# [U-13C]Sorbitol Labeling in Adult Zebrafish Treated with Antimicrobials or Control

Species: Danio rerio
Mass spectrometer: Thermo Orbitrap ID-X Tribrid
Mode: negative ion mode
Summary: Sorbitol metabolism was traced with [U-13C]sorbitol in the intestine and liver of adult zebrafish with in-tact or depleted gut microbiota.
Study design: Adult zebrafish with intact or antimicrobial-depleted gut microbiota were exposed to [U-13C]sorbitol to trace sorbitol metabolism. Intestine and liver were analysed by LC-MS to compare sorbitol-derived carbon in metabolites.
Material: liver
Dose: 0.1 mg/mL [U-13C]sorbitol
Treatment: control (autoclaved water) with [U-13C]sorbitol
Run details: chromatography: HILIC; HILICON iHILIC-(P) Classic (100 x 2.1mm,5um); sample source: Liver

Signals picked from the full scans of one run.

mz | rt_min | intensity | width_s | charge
88.041 | 16.20 | 3.1e3 | 11 | -
125.900 | 16.21 | 3.9e4 | 5 | -
174.950 | 16.21 | 5.2e3 | 6 | -
78.959 | 16.22 | 3.0e4 | 7 | -
96.960 | 16.22 | 3.1e3 | 29 | -
121.031 | 16.25 | 5.9e3 | 8 | -
201.027 | 16.25 | 3.1e3 | 4 | -
94.981 | 16.27 | 4.4e4 | 4 | -
141.020 | 16.28 | 8.5e3 | 22 | -
120.038 | 16.29 | 1.6e4 | 7 | -
94.981 | 16.30 | 4.3e4 | 9 | -
134.866 | 16.31 | 3.1e3 | 7 | -
121.031 | 16.35 | 5.5e3 | 7 | -
141.020 | 16.36 | 1.0e4 | 16 | -
117.020 | 16.37 | 5.1e3 | 7 | -
89.024 | 16.38 | 1.1e5 | 3 | -
99.007 | 16.38 | 4.6e3 | 2 | -
114.936 | 16.41 | 4.1e4 | 28 | -
156.991 | 16.41 | 1.7e4 | 16 | -
174.952 | 16.42 | 1.9e4 | 3 | -
141.013 | 16.42 | 3.4e3 | 6 | -
94.981 | 16.43 | 3.9e4 | 2 | -
173.423 | 16.43 | 3.2e3 | 34 | -
151.043 | 16.44 | 3.6e3 | 33 | -
88.004 | 16.44 | 3.1e3 | 19 | -
123.902 | 16.46 | 9.4e4 | 3 | -
248.975 | 16.46 | 3.9e3 | 7 | -
147.030 | 16.46 | 3.6e3 | 41 | -
120.038 | 16.47 | 1.6e4 | 7 | 1
78.959 | 16.48 | 3.1e4 | 8 | -
141.020 | 16.49 | 1.0e4 | 14 | -
121.032 | 16.49 | 4.9e3 | 5 | -
94.981 | 16.52 | 4.5e4 | 8 | -
254.981 | 16.52 | 4.6e3 | 10 | -
99.008 | 16.54 | 3.5e3 | 4 | -
174.952 | 16.56 | 1.3e4 | 3 | -
243.011 | 16.56 | 3.2e3 | 4 | 1
78.959 | 16.57 | 3.2e4 | 7 | -
121.031 | 16.57 | 6.1e3 | 16 | -
94.981 | 16.59 | 3.6e4 | 5 | -
125.900 | 16.61 | 3.9e4 | 10 | -
121.031 | 16.61 | 5.1e3 | 5 | -
115.041 | 16.61 | 4.1e3 | 2 | -
180.031 | 16.62 | 3.8e3 | 3 | -
125.900 | 16.67 | 3.8e4 | 5 | -
174.952 | 16.67 | 1.7e4 | 15 | -
141.013 | 16.67 | 3.1e3 | 5 | -
99.007 | 16.68 | 4.9e3 | 4 | -
121.031 | 16.70 | 4.8e3 | 4 | -
78.959 | 16.72 | 2.7e4 | 8 | -
78.959 | 16.74 | 2.7e4 | 5 | -
180.031 | 16.77 | 3.3e3 | 5 | -
123.989 | 16.79 | 3.2e3 | 37 | -
141.020 | 16.80 | 1.0e4 | 11 | -
121.031 | 16.80 | 6.7e3 | 11 | -
99.008 | 16.81 | 4.8e3 | 4 | -
106.041 | 16.81 | 3.1e3 | 7 | -
182.989 | 16.83 | 9.1e4 | 16 | -
87.009 | 16.83 | 3.7e3 | 4 | -
94.981 | 16.84 | 4.4e4 | 5 | -
78.959 | 16.84 | 2.4e4 | 3 | -
120.038 | 16.88 | 2.0e4 | 7 | 1
174.960 | 16.90 | 3.4e4 | 19 | -
78.959 | 16.90 | 2.7e4 | 10 | -
416.866 | 16.90 | 4.5e3 | 151 | -
201.027 | 16.90 | 3.6e3 | 7 | -
151.043 | 16.90 | 3.2e3 | 5 | -
173.423 | 16.92 | 3.1e3 | 18 | -
125.900 | 16.94 | 4.1e4 | 8 | -
78.959 | 16.94 | 3.0e4 | 5 | -
78.959 | 16.95 | 2.4e4 | 2 | -
121.031 | 16.97 | 7.9e3 | 5 | 1
89.025 | 16.98 | 1.1e5 | 5 | -
243.011 | 16.98 | 4.9e3 | 10 | -
283.265 | 17.00 | 4.3e3 | 5 | -
141.020 | 17.01 | 9.3e3 | 18 | -
272.926 | 17.01 | 3.6e3 | 5 | -
125.900 | 17.05 | 3.8e4 | 9 | -
78.959 | 17.05 | 3.9e3 | 4 | -
125.900 | 17.10 | 3.1e4 | 2 | -
89.024 | 17.11 | 1.1e5 | 4 | -
141.020 | 17.12 | 9.4e3 | 15 | -
123.902 | 17.15 | 1.0e5 | 59 | -
121.031 | 17.15 | 5.9e3 | 4 | -
155.002 | 17.20 | 9.5e4 | 119 | -
99.007 | 17.20 | 5.3e3 | 4 | -
128.036 | 17.21 | 3.5e3 | 5 | -
174.952 | 17.22 | 1.6e4 | 4 | -
88.040 | 17.22 | 4.9e3 | 4 | -
125.900 | 17.23 | 4.1e4 | 10 | -
121.032 | 17.23 | 4.9e3 | 6 | -
111.020 | 17.23 | 3.5e3 | 8 | -
174.947 | 17.23 | 3.1e3 | 2 | -
173.424 | 17.23 | 3.1e3 | 20 | -
141.013 | 17.23 | 3.1e3 | 2 | -
182.989 | 17.25 | 8.6e4 | 68 | -
78.959 | 17.26 | 2.6e4 | 2 | -
174.952 | 17.27 | 1.3e4 | 5 | -
125.900 | 17.28 | 3.0e4 | 4 | -
113.000 | 17.31 | 3.2e3 | 5 | -
125.900 | 17.34 | 4.2e4 | 7 | -
115.040 | 17.39 | 4.6e3 | 13 | -
147.030 | 17.39 | 3.1e3 | 6 | -
68.996 | 17.46 | 3.8e4 | 4 | -
174.952 | 17.46 | 1.6e4 | 14 | -
89.025 | 17.47 | 1.1e5 | 4 | -
120.038 | 17.47 | 1.9e4 | 10 | -
99.007 | 17.47 | 5.7e3 | 3 | -
147.030 | 17.47 | 3.2e3 | 11 | -
173.423 | 17.52 | 3.2e3 | 16 | -
78.959 | 17.53 | 2.9e4 | 14 | -
125.900 | 17.54 | 4.0e4 | 6 | 1
174.952 | 17.57 | 1.3e4 | 7 | -
101.025 | 17.57 | 8.4e3 | 5 | 1
121.031 | 17.57 | 7.8e3 | 14 | -
196.976 | 17.57 | 5.8e3 | 11 | -
94.981 | 17.59 | 4.7e4 | 32 | -
125.900 | 17.62 | 3.1e4 | 2 | -
88.041 | 17.66 | 3.6e3 | 3 | -
155.002 | 17.68 | 8.7e4 | 3 | -
99.020 | 17.71 | 3.7e3 | 5 | -
125.900 | 17.76 | 4.3e4 | 8 | -
120.038 | 17.77 | 2.0e4 | 5 | -
125.900 | 17.78 | 2.9e4 | 7 | -
78.959 | 17.78 | 2.5e4 | 2 | -
76.970 | 17.80 | 3.7e3 | 39 | -
78.959 | 17.81 | 2.3e4 | 3 | -
496.027 | 17.81 | 3.3e3 | 10 | -
320.062 | 17.82 | 2.9e4 | 9 | 1
302.051 | 17.82 | 5.0e3 | 10 | -
117.020 | 17.83 | 4.5e3 | 4 | -
78.959 | 17.84 | 2.7e4 | 5 | -
149.944 | 17.84 | 5.6e3 | 158 | -
128.010 | 17.85 | 3.9e3 | 188 | -
201.027 | 17.85 | 3.7e3 | 2 | -
118.993 | 17.88 | 1.4e4 | 8 | -
174.952 | 17.88 | 1.4e4 | 5 | -
99.008 | 17.88 | 3.2e3 | 13 | -
88.004 | 17.89 | 3.5e3 | 4 | -
174.984 | 17.90 | 3.1e3 | 6 | -
151.043 | 17.91 | 3.4e3 | 63 | -
121.031 | 17.93 | 6.7e3 | 7 | -
94.981 | 17.94 | 4.9e4 | 15 | -
78.959 | 17.95 | 2.8e4 | 5 | -
124.041 | 17.95 | 4.1e3 | 7 | -
174.951 | 17.96 | 5.6e3 | 9 | -
147.030 | 18.00 | 3.4e3 | 4 | -
78.959 | 18.01 | 2.7e4 | 2 | -
78.959 | 18.04 | 2.5e4 | 5 | -
120.038 | 18.05 | 1.8e4 | 15 | 1
141.020 | 18.05 | 7.4e3 | 69 | -
125.900 | 18.06 | 3.7e4 | 11 | -
174.952 | 18.06 | 1.1e4 | 2 | -
111.020 | 18.07 | 3.3e3 | 4 | -
78.959 | 18.08 | 2.1e4 | 3 | -
99.007 | 18.11 | 4.0e3 | 3 | -
78.959 | 18.12 | 2.7e4 | 2 | -
120.038 | 18.12 | 2.3e4 | 5 | -
94.981 | 18.15 | 4.1e4 | 2 | -
125.900 | 18.19 | 3.6e4 | 3 | -
106.041 | 18.19 | 3.8e3 | 12 | -
118.993 | 18.22 | 1.8e4 | 18 | -
121.031 | 18.25 | 7.1e3 | 23 | -
88.004 | 18.25 | 3.2e3 | 11 | -
173.423 | 18.25 | 3.2e3 | 26 | -
78.959 | 18.26 | 2.3e4 | 4 | -
114.936 | 18.27 | 5.1e4 | 100 | -
141.019 | 18.28 | 8.5e3 | 15 | -
147.030 | 18.29 | 3.3e3 | 38 | -
99.007 | 18.31 | 6.1e3 | 2 | -
130.060 | 18.31 | 3.3e3 | 8 | -
103.040 | 18.36 | 3.8e4 | 104 | -
174.960 | 18.36 | 3.6e4 | 22 | -
125.900 | 18.37 | 4.2e4 | 12 | -
121.031 | 18.39 | 6.6e3 | 5 | -
98.025 | 18.40 | 3.4e3 | 15 | -
68.996 | 18.41 | 4.3e4 | 4 | -
124.041 | 18.41 | 3.9e3 | 11 | -
505.979 | 18.41 | 3.4e3 | 11 | -
99.007 | 18.42 | 5.0e3 | 2 | -
87.009 | 18.42 | 4.9e3 | 4 | -
78.959 | 18.44 | 2.6e4 | 4 | -
123.902 | 18.45 | 9.6e4 | 6 | -
201.026 | 18.45 | 4.6e3 | 4 | -
78.959 | 18.48 | 2.6e4 | 2 | -
99.007 | 18.50 | 5.2e3 | 2 | -
156.950 | 18.51 | 3.1e3 | 68 | -
125.900 | 18.52 | 3.9e4 | 8 | -
78.959 | 18.52 | 2.6e4 | 8 | -
238.888 | 18.52 | 1.1e4 | 3 | -
141.020 | 18.52 | 8.4e3 | 22 | -
238.884 | 18.52 | 3.9e3 | 4 | -
238.899 | 18.55 | 6.2e3 | 10 | -
260.873 | 18.57 | 9.9e3 | 14 | -
125.900 | 18.58 | 3.8e4 | 3 | -
458.819 | 18.58 | 3.6e3 | 15 | -
158.925 | 18.58 | 3.5e3 | 11 | -
414.856 | 18.59 | 7.9e3 | 13 | -
436.838 | 18.60 | 6.8e3 | 14 | -
174.952 | 18.61 | 1.5e4 | 15 | -
173.424 | 18.61 | 3.1e3 | 21 | -
94.981 | 18.63 | 3.8e4 | 4 | -
125.900 | 18.64 | 3.8e4 | 4 | -
238.899 | 18.65 | 4.5e3 | 7 | -
201.027 | 18.65 | 3.4e3 | 5 | -
99.007 | 18.66 | 4.6e3 | 2 | -
83.025 | 18.69 | 2.8e4 | 105 | -
243.011 | 18.69 | 3.7e3 | 13 | -
125.900 | 18.72 | 3.6e4 | 6 | -
121.031 | 18.72 | 7.5e3 | 8 | -
141.020 | 18.73 | 8.7e3 | 29 | -
78.959 | 18.77 | 2.5e4 | 10 | -
78.959 | 18.81 | 2.2e4 | 4 | -
174.952 | 18.82 | 1.3e4 | 2 | -
121.031 | 18.85 | 8.6e3 | 8 | -
141.020 | 18.86 | 7.8e3 | 23 | -
78.959 | 18.88 | 2.4e4 | 8 | -
151.043 | 18.89 | 3.1e3 | 22 | -
112.052 | 18.90 | 6.0e3 | 4 | -
125.900 | 18.92 | 3.8e4 | 18 | -
111.020 | 18.95 | 3.6e3 | 10 | -
174.952 | 18.96 | 1.2e4 | 8 | -
78.959 | 18.98 | 2.1e4 | 4 | -
141.020 | 18.98 | 7.0e3 | 19 | 1
99.007 | 18.98 | 4.7e3 | 5 | -
121.031 | 18.99 | 6.7e3 | 8 | -
120.038 | 19.02 | 2.0e4 | 53 | 1
106.041 | 19.03 | 4.6e3 | 7 | -
99.007 | 19.04 | 4.4e3 | 4 | -
114.936 | 19.07 | 5.2e4 | 42 | -
127.015 | 19.09 | 4.6e3 | 4 | -
243.011 | 19.10 | 3.4e3 | 13 | -
141.020 | 19.12 | 8.8e3 | 16 | -
125.900 | 19.14 | 4.6e4 | 6 | -
121.031 | 19.14 | 8.8e3 | 19 | -
78.959 | 19.15 | 2.6e4 | 8 | -
174.952 | 19.15 | 1.2e4 | 10 | -
130.087 | 19.18 | 2.6e4 | 243 | -
120.038 | 19.19 | 2.2e4 | 8 | -
125.900 | 19.20 | 4.0e4 | 5 | -
88.041 | 19.21 | 4.2e3 | 6 | -
68.996 | 19.22 | 4.6e4 | 6 | -
106.041 | 19.24 | 4.0e3 | 11 | -
78.959 | 19.28 | 2.4e4 | 5 | -
174.952 | 19.28 | 1.5e4 | 4 | -
272.926 | 19.30 | 3.7e3 | 6 | -
125.900 | 19.31 | 3.3e4 | 3 | -
174.952 | 19.33 | 1.4e4 | 3 | -
120.038 | 19.34 | 2.1e4 | 2 | -
121.031 | 19.35 | 8.8e3 | 8 | -
174.952 | 19.38 | 1.3e4 | 3 | -
111.020 | 19.38 | 3.9e3 | 6 | -
82.041 | 19.39 | 4.1e3 | 5 | -
115.041 | 19.39 | 3.3e3 | 4 | -
174.952 | 19.42 | 1.1e4 | 2 | -
99.007 | 19.42 | 3.8e3 | 3 | -
88.041 | 19.43 | 3.5e3 | 4 | -
120.038 | 19.46 | 1.7e4 | 8 | -
78.959 | 19.48 | 2.7e4 | 11 | -
